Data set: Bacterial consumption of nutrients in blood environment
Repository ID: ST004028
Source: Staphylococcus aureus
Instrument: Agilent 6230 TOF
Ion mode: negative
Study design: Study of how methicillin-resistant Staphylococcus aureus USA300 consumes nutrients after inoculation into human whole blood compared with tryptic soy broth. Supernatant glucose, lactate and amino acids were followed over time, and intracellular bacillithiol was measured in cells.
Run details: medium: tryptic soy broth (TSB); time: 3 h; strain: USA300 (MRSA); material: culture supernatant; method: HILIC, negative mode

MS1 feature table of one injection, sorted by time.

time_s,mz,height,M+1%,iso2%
923,199.804,1.5e4,-,-
923,171.831,1.1e4,-,-
923,406.902,7.0e3,-,-
924,172.830,4.3e4,-,-
924,259.815,2.8e4,-,-
924,209.833,1.4e4,-,-
924,189.857,1.3e4,-,-
924,154.891,8.1e3,-,-
924,213.879,6.4e3,-,-
925,168.835,3.5e4,-,-
925,158.845,2.4e4,-,-
925,240.855,1.1e4,-,-
926,195.810,2.4e4,-,-
926,174.827,2.3e4,-,-
926,187.860,2.1e4,-,-
926,358.926,1.4e4,22,-
926,317.830,1.0e4,-,-
926,298.905,7.1e3,-,-
927,175.980,1.6e4,-,-
927,166.832,1.5e4,-,-
927,156.014,6.1e3,-,-
928,238.858,1.9e4,-,-
928,161.843,1.2e4,-,-
929,136.862,1.2e4,-,-
929,258.819,7.1e3,-,-
929,176.827,6.3e3,-,-
930,414.972,7.7e3,-,-
931,210.960,3.1e4,-,-
936,286.025,7.5e3,-,-
937,275.037,9.6e3,-,-
937,288.859,9.4e3,-,-
938,129.975,3.0e4,-,-
938,103.974,1.2e4,-,-
938,204.969,1.1e4,-,-
938,422.993,7.6e3,-,-
938,286.028,7.5e3,-,-
938,235.032,6.9e3,-,-
939,296.898,1.1e4,-,-
940,357.028,9.4e3,-,-
940,153.973,9.3e3,-,-
941,198.961,6.2e3,-,-
942,164.940,1.7e4,-,-
942,154.896,8.1e3,-,-
942,137.007,7.3e3,-,-
946,296.903,1.1e4,-,-
948,222.891,7.0e3,-,-
950,1038.007,6.8e3,-,-
951,154.893,7.8e3,-,-
952,246.926,1.2e4,-,-
954,358.926,1.2e4,-,-
954,124.993,6.3e3,-,-
955,374.920,8.8e3,-,-
957,90.134,1.2e4,-,-
961,272.958,6.1e3,-,-
963,298.900,7.3e3,-,-
968,237.957,7.2e3,-,-
969,357.022,8.2e3,-,-
971,236.962,1.4e4,-,-
972,154.893,8.7e3,-,-
974,272.955,6.1e3,-,-
976,237.953,9.8e3,-,-
984,357.015,8.2e3,-,-
984,280.830,6.3e3,-,-
988,222.881,6.2e3,-,-
989,111.868,9.1e3,-,-
994,272.955,6.5e3,-,-
995,239.829,7.2e3,-,-
995,212.842,6.8e3,-,-
1009,90.138,1.2e4,-,-
1010,192.940,9.2e3,-,-
1011,154.890,8.4e3,-,-
1013,111.870,9.7e3,-,-
1021,222.878,6.6e3,-,-
1024,90.134,1.2e4,-,-
1032,1021.653,8.0e3,-,-
1032,124.992,6.4e3,-,-
1033,164.929,8.1e3,-,-
1033,237.956,7.6e3,-,-
1037,1022.791,6.4e3,-,-
1043,357.012,7.4e3,-,-
1043,241.825,6.3e3,-,-
1049,172.862,1.2e4,-,-
1052,90.134,1.3e4,-,-
1053,296.904,8.4e3,-,-
1054,154.886,8.2e3,-,-
1054,357.014,7.3e3,-,-
1056,236.961,1.1e4,-,-
1056,1021.643,8.4e3,-,-
1056,222.876,6.2e3,-,-
1059,111.869,9.1e3,-,-
1062,348.927,6.8e3,-,-
1064,90.138,1.3e4,-,-
1069,111.863,8.7e3,-,-
1069,237.953,7.8e3,-,-
1070,296.902,8.4e3,-,-
1077,296.905,8.2e3,-,-
1081,154.890,8.0e3,-,-
1082,1021.635,8.8e3,-,-
1082,91.563,6.1e3,-,-
1087,357.009,8.0e3,-,-
1089,90.135,1.2e4,-,-
1089,366.916,6.6e3,-,-
1091,1037.996,6.5e3,-,-
1094,235.032,6.3e3,-,-
1095,357.012,7.4e3,-,-
1109,111.861,9.2e3,-,-
1111,1021.642,8.5e3,-,-
1114,222.873,6.3e3,-,-
1119,239.829,7.0e3,-,-
1120,154.886,8.9e3,-,-
1120,357.010,6.5e3,-,-
1124,366.919,6.6e3,-,-
1125,111.869,9.3e3,-,-
1126,296.901,8.4e3,-,-
1126,222.877,6.2e3,-,-
1131,241.824,6.7e3,-,-
1133,239.831,6.4e3,-,-
1141,1022.783,6.5e3,-,-
1142,211.935,6.3e3,-,-
1144,296.903,7.9e3,-,-
1150,1021.652,8.7e3,-,-
1153,222.874,6.1e3,-,-
1157,154.886,8.2e3,-,-
1157,239.828,6.2e3,-,-
1159,237.955,6.1e3,-,-
1161,90.133,1.2e4,-,-
1163,240.954,7.2e3,-,-
1165,90.139,1.2e4,-,-
1165,137.007,6.9e3,-,-
1166,111.870,9.2e3,-,-
1168,164.924,6.1e3,-,-
1172,111.865,9.2e3,-,-
1176,1021.621,8.5e3,-,-
1178,212.843,6.4e3,-,-
1182,357.007,8.3e3,-,-
1182,1022.783,6.6e3,-,-
1188,296.900,7.9e3,-,-
1192,212.842,6.4e3,-,-
1193,90.136,1.2e4,-,-
1194,111.868,9.7e3,-,-
1197,211.931,6.9e3,-,-
1198,1037.997,8.3e3,-,-
1198,241.823,6.3e3,-,-
1202,211.934,6.8e3,-,-
1202,124.990,6.2e3,-,-
1206,296.901,8.4e3,-,-
1208,240.954,7.2e3,-,-
1210,90.133,1.2e4,-,-
1210,1021.613,8.0e3,-,-
1212,154.886,9.1e3,-,-
1220,212.840,6.7e3,-,-
1222,366.920,7.1e3,-,-
1224,239.829,7.3e3,-,-
1228,296.900,8.2e3,-,-
1228,164.919,6.4e3,-,-
1233,366.921,6.6e3,-,-
1234,90.135,1.2e4,-,-
1236,1021.618,8.1e3,-,-
1242,289.948,6.3e3,-,-
1243,192.939,1.1e4,-,-
1243,164.920,6.9e3,-,-
1248,1037.996,7.4e3,-,-
1248,212.842,6.6e3,-,-
1251,111.867,9.5e3,-,-
1256,240.954,6.8e3,-,-
1261,124.992,6.1e3,-,-
1262,272.953,7.6e3,-,-
1262,240.950,6.7e3,-,-
1270,111.865,9.9e3,-,-
1271,296.902,7.7e3,-,-
1273,1021.639,8.2e3,-,-
1278,212.928,6.6e3,-,-
1280,111.866,9.3e3,-,-
1280,164.921,6.8e3,-,-
1284,280.830,7.5e3,-,-
1286,1038.007,6.4e3,-,-
1287,164.923,6.6e3,-,-
1288,222.873,6.9e3,-,-
1289,1021.644,8.3e3,-,-
1290,489.015,6.5e3,-,-
1296,296.907,8.5e3,-,-
1296,346.905,6.5e3,-,-
1299,298.893,6.9e3,-,-
1299,239.827,6.7e3,-,-
1300,240.954,6.9e3,-,-
1303,164.919,7.0e3,-,-
1305,1021.622,8.5e3,-,-
1306,154.886,9.1e3,-,-
1306,296.903,8.6e3,-,-
1310,230.901,9.9e3,-,-
1312,90.138,1.2e4,-,-
1312,240.955,7.2e3,-,-
1317,1021.637,8.1e3,-,-
1319,111.865,1.0e4,-,-
1320,212.841,7.3e3,-,-
1320,164.921,7.0e3,-,-
1320,240.951,6.3e3,-,-
1327,272.953,7.2e3,-,-
1327,212.928,6.1e3,-,-
1329,111.862,9.5e3,-,-
1334,489.014,6.4e3,-,-
1343,90.133,1.3e4,-,-
1347,212.844,6.9e3,-,-
1347,346.903,6.2e3,-,-
1349,192.940,1.2e4,-,-
1349,296.906,8.6e3,-,-
1350,1021.627,8.4e3,-,-
1351,222.871,6.1e3,-,-
1352,211.932,6.9e3,-,-
1356,240.953,7.4e3,-,-
1357,1021.647,8.1e3,-,-
1358,357.005,8.6e3,-,-
1360,366.917,7.1e3,-,-
1360,222.872,6.4e3,-,-
1361,296.902,8.6e3,-,-
1363,154.888,7.4e3,-,-
1365,272.953,6.6e3,-,-
1367,90.133,1.2e4,-,-
1367,489.019,6.6e3,-,-
1370,239.832,6.4e3,-,-
1373,333.079,6.5e3,-,-
1374,296.899,8.6e3,-,-
1374,280.829,6.3e3,-,-
1375,240.951,6.0e3,-,-
1376,235.031,6.9e3,-,-
1376,1022.797,6.1e3,-,-
1378,212.842,6.3e3,-,-
1378,153.973,6.1e3,-,-
1379,164.922,6.9e3,-,-
1379,212.928,6.1e3,-,-
1385,164.918,7.7e3,-,-
1386,1035.821,6.2e3,-,-
1388,222.875,6.4e3,-,-
1389,111.872,9.2e3,-,-
1390,240.952,6.4e3,-,-
1391,90.134,1.2e4,-,-
1391,103.973,7.1e3,-,-
1396,172.861,8.5e3,-,-
1401,489.022,6.9e3,-,-
1401,1022.787,6.8e3,-,-
1406,289.946,6.9e3,-,-
1410,164.921,6.6e3,-,-
1414,222.872,6.3e3,-,-
1415,172.862,7.7e3,-,-
1417,111.861,9.7e3,-,-
1420,212.928,6.5e3,-,-
1423,346.906,7.0e3,-,-
1432,296.906,8.6e3,-,-
